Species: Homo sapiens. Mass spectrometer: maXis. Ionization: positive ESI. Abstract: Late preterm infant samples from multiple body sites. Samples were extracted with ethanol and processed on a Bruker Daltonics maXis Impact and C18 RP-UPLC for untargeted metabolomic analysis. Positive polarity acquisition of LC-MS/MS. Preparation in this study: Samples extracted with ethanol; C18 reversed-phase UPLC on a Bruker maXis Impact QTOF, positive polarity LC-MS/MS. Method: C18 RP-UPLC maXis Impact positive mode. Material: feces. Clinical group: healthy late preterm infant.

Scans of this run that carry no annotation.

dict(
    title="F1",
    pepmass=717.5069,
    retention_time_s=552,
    ms2=[(117.091,100.0),(157.122,30.2),(175.133,82.2),(233.175,35.0),(389.250,58.8),(447.292,78.1),(505.334,69.5),(563.378,59.3),(621.418,39.3),(679.458,32.6)]
)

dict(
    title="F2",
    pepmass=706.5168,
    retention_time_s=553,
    ms2=[(87.043,34.4),(99.081,24.0),(108.086,51.5),(115.075,27.7),(117.091,68.2),(157.122,38.3),(175.133,54.8),(233.174,25.6),(365.135,100.0),(702.955,23.7)]
)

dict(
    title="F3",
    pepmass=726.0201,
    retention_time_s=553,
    ms2=[(117.090,100.0),(175.132,81.2),(186.125,60.0),(389.251,81.2),(447.292,83.3),(505.332,79.0),(563.377,73.5),(621.419,66.5),(679.457,52.3),(724.464,56.9)]
)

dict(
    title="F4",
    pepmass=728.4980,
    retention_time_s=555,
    ms2=[(117.091,3.0),(175.134,2.7),(186.124,2.0),(389.251,4.4),(447.292,4.0),(505.334,4.1),(563.375,3.0),(621.417,2.5),(679.460,2.1),(728.498,100.0)]
)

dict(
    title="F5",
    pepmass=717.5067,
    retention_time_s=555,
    ms2=[(117.091,100.0),(157.121,35.1),(175.133,79.9),(233.175,37.4),(389.250,71.6),(447.292,84.3),(505.335,70.8),(563.375,51.8),(621.417,45.6),(679.458,37.3)]
)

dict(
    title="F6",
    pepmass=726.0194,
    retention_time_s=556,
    ms2=[(117.091,100.0),(157.102,63.2),(175.134,97.0),(233.174,48.5),(389.249,79.9),(447.291,88.6),(505.334,93.4),(563.375,72.7),(621.417,58.7),(679.460,66.0)]
)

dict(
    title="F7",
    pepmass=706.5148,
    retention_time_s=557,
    ms2=[(87.043,23.8),(99.079,13.2),(108.085,18.8),(115.076,17.8),(117.091,39.7),(157.121,22.6),(175.133,32.5),(184.073,20.4),(365.136,100.0),(366.140,19.5)]
)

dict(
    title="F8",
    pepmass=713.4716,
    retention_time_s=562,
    ms2=[(87.043,5.8),(117.091,3.3),(175.131,2.8),(200.122,2.4),(262.251,3.2),(447.293,2.4),(505.326,2.5),(563.376,2.4),(690.469,2.4),(713.472,100.0)]
)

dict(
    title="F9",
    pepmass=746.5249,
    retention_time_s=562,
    ms2=[(117.090,97.9),(157.121,45.1),(175.131,84.1),(186.124,39.6),(233.173,53.7),(389.248,79.2),(447.290,100.0),(505.333,77.6),(563.376,58.6),(621.414,44.9)]
)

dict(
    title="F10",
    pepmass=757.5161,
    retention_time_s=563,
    ms2=[(117.090,4.9),(175.133,3.1),(184.072,10.1),(186.124,2.3),(389.250,3.9),(447.290,4.8),(505.333,4.6),(563.373,3.2),(621.416,3.4),(757.516,100.0)]
)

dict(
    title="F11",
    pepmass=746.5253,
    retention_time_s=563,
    ms2=[(117.090,100.0),(175.133,84.2),(233.174,50.9),(331.207,37.5),(389.250,73.4),(447.290,88.5),(505.331,68.9),(563.373,67.7),(621.414,56.4),(679.456,39.6)]
)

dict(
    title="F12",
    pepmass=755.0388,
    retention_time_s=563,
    ms2=[(117.090,95.5),(175.132,72.2),(184.073,81.2),(186.123,52.6),(389.249,87.4),(447.289,100.0),(505.331,82.5),(563.369,63.3),(621.415,57.9),(679.456,55.2)]
)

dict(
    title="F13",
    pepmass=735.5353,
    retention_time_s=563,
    ms2=[(87.043,21.0),(99.080,15.2),(108.085,46.1),(115.075,17.9),(117.091,55.5),(137.105,13.2),(157.122,27.1),(175.133,36.0),(184.072,100.0),(233.175,16.9)]
)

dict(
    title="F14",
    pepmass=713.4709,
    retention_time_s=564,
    ms2=[(87.043,4.0),(117.090,3.9),(262.252,4.1),(447.288,2.6),(679.461,3.6),(690.468,4.0),(690.981,3.1),(709.966,2.5),(710.410,3.3),(713.474,100.0)]
)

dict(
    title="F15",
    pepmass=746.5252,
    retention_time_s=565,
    ms2=[(117.090,100.0),(157.123,33.3),(175.132,95.1),(233.174,44.0),(389.250,73.5),(447.290,93.9),(505.331,74.3),(563.374,61.6),(621.416,51.3),(679.456,49.4)]
)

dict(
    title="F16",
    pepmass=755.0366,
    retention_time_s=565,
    ms2=[(117.090,99.2),(175.133,92.8),(186.123,54.8),(233.174,51.8),(389.250,75.3),(447.290,93.6),(505.332,100.0),(563.375,73.9),(621.414,67.5),(679.456,61.8)]
)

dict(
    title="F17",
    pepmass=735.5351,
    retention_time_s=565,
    ms2=[(108.085,74.9),(115.074,41.6),(117.090,100.0),(157.121,56.8),(175.132,83.3),(184.072,74.4),(233.173,42.1),(282.278,48.8),(554.512,87.1),(572.521,49.3)]
)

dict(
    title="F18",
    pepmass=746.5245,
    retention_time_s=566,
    ms2=[(115.074,35.5),(117.090,100.0),(175.132,73.0),(233.174,43.9),(389.248,86.7),(447.290,83.7),(505.332,69.2),(563.373,57.1),(621.414,52.8),(679.455,43.9)]
)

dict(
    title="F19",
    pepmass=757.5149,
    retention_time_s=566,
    ms2=[(117.090,4.0),(175.132,3.1),(186.123,2.8),(389.249,3.8),(447.290,4.6),(505.332,5.0),(563.373,3.7),(621.414,3.5),(679.455,2.9),(757.515,100.0)]
)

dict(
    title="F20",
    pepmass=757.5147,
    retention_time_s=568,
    ms2=[(117.090,4.4),(157.103,2.7),(175.132,2.9),(184.073,2.9),(389.248,4.1),(447.289,4.3),(505.330,4.6),(563.372,3.8),(621.414,3.9),(757.514,100.0)]
)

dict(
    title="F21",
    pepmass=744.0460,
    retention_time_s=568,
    ms2=[(115.074,41.4),(117.090,100.0),(175.132,63.6),(233.173,38.2),(389.247,69.4),(447.290,91.0),(505.332,76.1),(563.374,56.1),(621.412,56.8),(679.457,44.2)]
)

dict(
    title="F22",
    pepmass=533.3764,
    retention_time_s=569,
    ms2=[(165.088,1.2),(249.108,1.3),(250.253,1.5),(262.251,3.4),(282.273,1.2),(318.792,1.3),(336.803,1.3),(381.789,1.5),(531.377,7.8),(533.378,100.0)]
)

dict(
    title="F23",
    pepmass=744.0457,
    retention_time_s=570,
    ms2=[(115.074,32.4),(117.090,41.8),(175.132,45.3),(389.247,40.1),(447.287,44.2),(505.329,36.1),(563.372,31.3),(621.413,33.5),(679.456,29.9),(742.488,100.0)]
)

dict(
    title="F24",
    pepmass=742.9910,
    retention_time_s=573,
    ms2=[(87.042,4.8),(117.089,6.1),(165.089,4.3),(175.132,4.3),(389.247,4.2),(447.291,4.7),(621.412,3.8),(719.489,4.9),(737.492,3.7),(742.993,100.0)]
)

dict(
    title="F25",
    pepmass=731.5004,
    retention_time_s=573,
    ms2=[(87.043,52.1),(115.075,14.2),(117.089,19.8),(175.131,12.8),(184.073,100.0),(203.126,14.2),(417.242,25.5),(475.281,17.6),(727.941,30.6),(728.443,24.9)]
)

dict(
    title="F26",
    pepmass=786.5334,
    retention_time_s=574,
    ms2=[(117.090,6.0),(175.132,6.0),(184.073,4.2),(389.246,5.4),(447.290,6.9),(505.328,5.7),(563.371,5.1),(621.415,4.9),(679.454,4.0),(786.534,100.0)]
)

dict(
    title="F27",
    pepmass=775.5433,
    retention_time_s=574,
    ms2=[(117.090,100.0),(175.132,78.2),(233.172,52.3),(389.249,60.4),(447.290,62.0),(505.329,61.8),(563.373,50.6),(621.412,51.3),(771.965,58.4),(772.466,52.6)]
)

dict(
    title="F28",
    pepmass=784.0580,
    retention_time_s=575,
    ms2=[(117.090,100.0),(175.131,98.9),(186.122,52.1),(233.173,47.6),(389.248,69.0),(447.289,69.6),(505.330,61.5),(563.371,64.0),(621.411,62.2),(679.453,55.6)]
)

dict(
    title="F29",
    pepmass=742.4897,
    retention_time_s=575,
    ms2=[(87.043,6.0),(117.091,5.3),(133.083,5.1),(149.096,3.8),(165.091,6.2),(184.072,3.9),(260.236,5.5),(563.373,3.2),(737.494,4.2),(742.490,100.0)]
)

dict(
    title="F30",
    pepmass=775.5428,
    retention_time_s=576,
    ms2=[(117.090,100.0),(157.121,33.1),(175.132,69.8),(233.173,37.5),(389.248,64.2),(447.288,73.4),(505.331,72.1),(563.370,49.3),(621.410,51.4),(679.452,40.3)]
)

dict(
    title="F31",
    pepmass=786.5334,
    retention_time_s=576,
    ms2=[(117.089,4.6),(175.132,3.9),(389.246,4.8),(447.288,5.3),(505.330,5.5),(563.372,5.0),(621.410,4.2),(679.452,3.6),(737.495,3.3),(786.533,100.0)]
)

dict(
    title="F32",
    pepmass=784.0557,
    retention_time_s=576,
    ms2=[(117.090,100.0),(175.132,93.0),(186.122,50.7),(389.246,69.4),(447.289,90.2),(505.329,87.9),(563.371,74.1),(621.412,68.9),(679.454,56.1),(737.496,46.7)]
)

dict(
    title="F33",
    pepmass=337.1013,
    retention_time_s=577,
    ms2=[(86.060,4.0),(95.086,2.4),(335.178,5.7),(337.102,100.0)]
)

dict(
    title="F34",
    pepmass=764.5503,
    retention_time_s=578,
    ms2=[(87.043,43.0),(99.079,34.9),(108.084,72.7),(115.074,46.2),(117.090,100.0),(137.105,34.9),(157.121,50.8),(166.127,17.5),(175.132,96.4),(233.172,44.8)]
)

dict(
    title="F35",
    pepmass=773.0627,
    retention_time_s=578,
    ms2=[(117.090,100.0),(175.131,92.0),(233.173,46.3),(389.247,74.0),(447.287,89.3),(505.329,83.3),(563.370,62.1),(621.410,58.9),(679.452,48.9),(737.493,35.8)]
)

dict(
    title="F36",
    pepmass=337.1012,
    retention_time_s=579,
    ms2=[(163.073,3.0),(335.179,5.0),(337.101,100.0)]
)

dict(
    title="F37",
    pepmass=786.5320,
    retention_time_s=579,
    ms2=[(117.090,4.2),(175.131,3.1),(389.246,4.1),(447.288,4.9),(505.329,4.8),(563.370,4.4),(621.410,3.8),(679.451,3.7),(737.492,2.7),(786.532,100.0)]
)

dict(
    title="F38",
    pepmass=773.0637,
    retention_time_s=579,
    ms2=[(115.074,41.3),(117.089,100.0),(175.131,82.9),(389.247,69.5),(447.287,89.2),(505.329,85.9),(563.371,61.1),(621.410,57.1),(679.451,44.6),(737.492,43.1)]
)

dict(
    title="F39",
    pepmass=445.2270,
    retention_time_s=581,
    ms2=[(177.031,6.6),(179.063,12.5),(259.032,18.1),(315.095,22.1),(316.106,6.2),(333.104,14.9),(389.165,53.4),(443.271,10.5),(443.329,100.0),(445.229,74.8)]
)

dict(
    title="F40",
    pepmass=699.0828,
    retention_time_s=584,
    ms2=[(133.084,7.3),(144.075,10.2),(149.095,16.3),(166.089,12.1),(177.110,8.2),(188.101,8.0),(249.109,8.2),(293.133,8.6),(513.387,5.3),(699.080,100.0)]
)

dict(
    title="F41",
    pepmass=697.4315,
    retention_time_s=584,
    ms2=[(89.058,45.4),(133.084,77.3),(144.075,62.2),(149.094,100.0),(166.089,53.2),(177.110,47.7),(188.102,56.8),(249.109,51.7),(293.135,52.3),(557.411,29.2)]
)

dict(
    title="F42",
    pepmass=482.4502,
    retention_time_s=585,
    ms2=[(224.234,14.8),(236.235,100.0),(237.238,23.4),(252.266,10.0),(254.245,14.8),(264.266,82.7),(265.270,17.7),(282.277,9.8),(480.508,10.9),(480.542,15.4)]
)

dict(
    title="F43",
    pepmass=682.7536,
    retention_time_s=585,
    ms2=[(133.084,59.6),(144.075,40.8),(149.094,87.6),(166.089,52.3),(177.109,43.7),(188.101,34.3),(293.136,31.0),(337.100,40.3),(365.132,100.0),(366.136,38.5)]
)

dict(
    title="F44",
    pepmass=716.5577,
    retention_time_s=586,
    ms2=[(252.266,21.5),(264.266,100.0),(265.268,19.7),(282.276,13.0),(506.485,9.0),(518.486,32.7),(519.490,13.0),(536.496,21.4),(537.500,8.1),(698.546,7.7)]
)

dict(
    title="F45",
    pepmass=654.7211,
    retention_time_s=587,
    ms2=[(133.084,11.5),(144.075,14.6),(149.094,19.6),(166.089,10.4),(177.110,7.3),(188.102,7.8),(249.110,5.9),(293.135,6.8),(337.101,16.1),(654.720,100.0)]
)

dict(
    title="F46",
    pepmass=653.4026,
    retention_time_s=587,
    ms2=[(133.085,37.2),(144.075,36.9),(149.094,91.2),(166.088,44.1),(177.109,33.9),(188.102,25.7),(249.108,28.1),(293.134,26.5),(337.101,100.0),(338.104,24.1)]
)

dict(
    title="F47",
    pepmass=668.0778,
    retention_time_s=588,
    ms2=[(89.058,31.1),(133.085,53.6),(144.075,62.4),(149.094,100.0),(166.089,64.0),(177.110,46.2),(188.103,25.1),(210.113,20.4),(249.109,26.4),(293.133,35.3)]
)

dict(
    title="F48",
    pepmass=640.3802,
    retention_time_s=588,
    ms2=[(133.084,9.5),(144.075,8.6),(149.095,16.2),(166.089,6.8),(177.109,5.3),(188.103,4.6),(249.108,4.9),(293.136,4.7),(625.333,4.2),(640.378,100.0)]
)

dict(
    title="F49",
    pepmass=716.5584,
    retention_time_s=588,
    ms2=[(252.266,17.6),(264.266,100.0),(265.269,20.1),(282.277,13.1),(506.487,9.8),(518.487,27.0),(519.493,9.5),(520.496,7.5),(536.498,18.0),(537.504,8.5)]
)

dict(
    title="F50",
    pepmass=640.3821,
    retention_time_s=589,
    ms2=[(133.084,8.1),(144.075,10.7),(149.095,13.7),(166.089,8.6),(177.111,7.6),(188.101,5.3),(249.111,6.0),(293.137,5.4),(625.339,5.3),(640.381,100.0)]
)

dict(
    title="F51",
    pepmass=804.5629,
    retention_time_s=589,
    ms2=[(117.090,100.0),(157.121,42.9),(175.132,84.1),(233.173,45.0),(389.248,63.7),(447.289,76.4),(505.330,63.5),(563.371,56.5),(621.411,57.6),(679.454,55.2)]
)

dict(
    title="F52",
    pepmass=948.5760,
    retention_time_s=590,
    ms2=[(133.085,17.7),(144.076,11.0),(149.094,13.1),(166.089,14.8),(188.102,9.1),(513.390,15.0),(557.415,20.0),(946.096,13.2),(946.600,11.4),(948.575,100.0)]
)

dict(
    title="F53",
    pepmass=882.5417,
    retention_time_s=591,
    ms2=[(133.085,9.5),(144.077,7.0),(149.095,9.4),(166.090,7.9),(177.111,6.4),(513.392,10.9),(557.417,13.4),(880.062,10.2),(880.562,9.1),(882.539,100.0)]
)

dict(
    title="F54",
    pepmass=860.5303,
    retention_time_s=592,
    ms2=[(133.086,8.9),(144.077,6.6),(149.096,10.2),(166.090,7.2),(177.112,5.7),(513.393,9.7),(557.419,12.4),(858.050,7.6),(858.552,6.6),(860.529,100.0)]
)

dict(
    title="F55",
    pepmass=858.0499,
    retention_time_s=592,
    ms2=[(133.086,80.8),(144.077,42.6),(149.096,76.6),(166.090,47.6),(177.112,51.1),(293.138,37.6),(513.392,81.3),(557.420,100.0),(558.421,36.0),(858.052,48.3)]
)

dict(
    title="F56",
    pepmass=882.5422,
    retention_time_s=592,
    ms2=[(133.086,12.9),(144.077,10.2),(149.096,12.7),(166.090,10.6),(177.112,8.2),(513.392,14.0),(557.419,17.1),(880.066,8.7),(880.566,8.1),(882.542,100.0)]
)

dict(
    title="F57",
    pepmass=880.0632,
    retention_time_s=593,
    ms2=[(89.059,37.9),(133.086,74.7),(144.077,47.2),(149.096,81.0),(166.090,48.3),(177.112,56.5),(513.392,80.5),(557.419,100.0),(558.422,41.8),(880.063,35.4)]
)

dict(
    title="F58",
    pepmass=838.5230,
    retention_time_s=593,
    ms2=[(133.086,8.6),(144.077,6.9),(149.096,10.4),(166.090,7.0),(177.112,5.7),(513.392,9.6),(557.419,10.7),(836.036,6.2),(836.537,5.2),(838.515,100.0)]
)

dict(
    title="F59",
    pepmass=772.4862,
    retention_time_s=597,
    ms2=[(133.087,7.6),(144.079,6.1),(149.097,11.8),(166.092,5.7),(177.114,4.8),(249.115,5.4),(293.142,6.1),(513.398,8.0),(557.425,7.3),(772.485,100.0)]
)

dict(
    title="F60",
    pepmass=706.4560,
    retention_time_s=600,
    ms2=[(133.089,6.0),(144.080,4.8),(149.100,12.1),(166.094,4.0),(177.116,3.7),(249.118,5.4),(293.145,5.6),(513.406,4.6),(557.433,3.8),(706.455,100.0)]
)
